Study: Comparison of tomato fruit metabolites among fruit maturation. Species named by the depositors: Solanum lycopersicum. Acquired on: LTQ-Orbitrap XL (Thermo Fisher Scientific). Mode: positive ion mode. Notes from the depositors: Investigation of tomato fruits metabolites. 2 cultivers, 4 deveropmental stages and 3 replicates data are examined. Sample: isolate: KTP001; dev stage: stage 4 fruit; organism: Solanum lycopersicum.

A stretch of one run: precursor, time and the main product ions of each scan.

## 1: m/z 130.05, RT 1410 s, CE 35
S 30-100%	83.83 129.87

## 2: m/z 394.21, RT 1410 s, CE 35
S 30-100%	297.11 323.08 340.90 358.95
M 10-30%	195.03
W 0-10%	196.96 219.13 237.02 255.00 273.11

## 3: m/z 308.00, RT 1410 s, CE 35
S 30-100%	243.96 265.87 279.93 307.92
M 10-30%	201.91
W 0-10%	207.90 208.95 245.04 280.97 290.02

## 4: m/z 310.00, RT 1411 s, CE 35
S 30-100%	245.85 267.82 281.87 309.99
M 10-30%	244.00
W 0-10%	201.86 203.79 246.99 292.18

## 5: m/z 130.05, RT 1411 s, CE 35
S 30-100%	83.82 129.84

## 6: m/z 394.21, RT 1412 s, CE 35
S 30-100%	297.13 323.06 340.95 358.94
M 10-30%	195.04
W 0-10%	197.08 219.11 237.05 255.09 273.10

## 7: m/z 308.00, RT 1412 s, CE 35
S 30-100%	243.92 265.94 280.00 307.91
M 10-30%	201.91
W 0-10%	208.01 209.02 244.96 290.13 291.11

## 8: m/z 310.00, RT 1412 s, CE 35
S 30-100%	267.81 281.88 309.96
M 10-30%	243.95 246.01
W 0-10%	114.01 201.93 203.95 245.05 247.03 292.27

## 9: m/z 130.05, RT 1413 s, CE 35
S 30-100%	83.77 129.84

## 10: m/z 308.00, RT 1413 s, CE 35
S 30-100%	243.92 265.81 279.89 307.91
M 10-30%	201.76
W 0-10%	207.99 209.03 244.97 281.03 290.09

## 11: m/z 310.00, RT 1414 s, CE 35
S 30-100%	267.88 281.86 309.91
M 10-30%	243.95 245.95 292.01
W 0-10%	113.80 201.85 203.77 247.11

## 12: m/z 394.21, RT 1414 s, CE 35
S 30-100%	297.09 323.11 340.97 358.91
M 10-30%	194.99
W 0-10%	237.20 254.98 273.14

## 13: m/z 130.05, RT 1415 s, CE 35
S 30-100%	83.81 129.88
W 0-10%	101.94

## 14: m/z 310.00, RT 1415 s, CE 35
S 30-100%	245.97 267.86 281.89 309.88
M 10-30%	243.91 292.05
W 0-10%	113.84 201.87 203.78 208.04 247.03

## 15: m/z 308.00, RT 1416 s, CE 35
S 30-100%	243.90 265.87 279.87 307.86
M 10-30%	201.86
W 0-10%	174.95 178.88 207.99 244.97 280.97 290.10 290.89

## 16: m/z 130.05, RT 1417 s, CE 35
S 30-100%	83.78 129.81

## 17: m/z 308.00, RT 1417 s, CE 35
S 30-100%	243.97 265.85 279.89 307.89
M 10-30%	201.88 290.00
W 0-10%	174.89 207.98 209.06 244.92 280.91 290.81

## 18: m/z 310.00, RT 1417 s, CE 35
S 30-100%	245.99 267.83 281.97 309.92
M 10-30%	243.94
W 0-10%	201.87 203.89 208.99 245.38 246.99 292.08

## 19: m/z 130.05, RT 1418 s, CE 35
S 30-100%	83.85 129.82

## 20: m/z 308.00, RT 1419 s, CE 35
S 30-100%	243.90 265.84 279.86 308.01
M 10-30%	201.83
W 0-10%	174.83 208.10 208.98 244.93 290.08 290.98

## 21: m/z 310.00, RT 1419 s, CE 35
S 30-100%	245.91 267.80 281.92 309.93
M 10-30%	243.97 291.97
W 0-10%	113.86 201.88 203.92 209.05 247.08

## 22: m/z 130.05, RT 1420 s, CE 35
S 30-100%	83.78 129.84

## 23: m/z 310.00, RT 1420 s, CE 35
S 30-100%	245.83 267.77 281.89 309.88
M 10-30%	243.95
W 0-10%	113.91 201.92 203.84 208.16 246.99 292.29

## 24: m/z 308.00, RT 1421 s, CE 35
S 30-100%	243.91 265.86 279.96 307.86
M 10-30%	201.93 290.04
W 0-10%	174.90 207.93 209.04 244.92 290.83

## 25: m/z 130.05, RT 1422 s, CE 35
S 30-100%	83.81 129.84

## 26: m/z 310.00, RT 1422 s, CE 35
S 30-100%	245.89 267.87 281.93 309.83
M 10-30%	203.86 243.90
W 0-10%	113.97 201.98 208.87 246.92 292.12

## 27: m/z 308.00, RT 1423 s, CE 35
S 30-100%	243.95 265.89 279.91 307.93
M 10-30%	201.84
W 0-10%	207.99 209.02 245.01 290.03

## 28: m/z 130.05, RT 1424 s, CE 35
S 30-100%	83.80 129.83

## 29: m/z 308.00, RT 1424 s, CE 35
S 30-100%	243.95 265.93 279.92 307.96
M 10-30%	201.86
W 0-10%	208.98 244.94 290.07 291.06

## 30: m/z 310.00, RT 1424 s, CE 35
S 30-100%	267.88 281.93 309.89
M 10-30%	243.91 245.95
W 0-10%	201.88 203.90 208.05 245.07 247.04 292.06
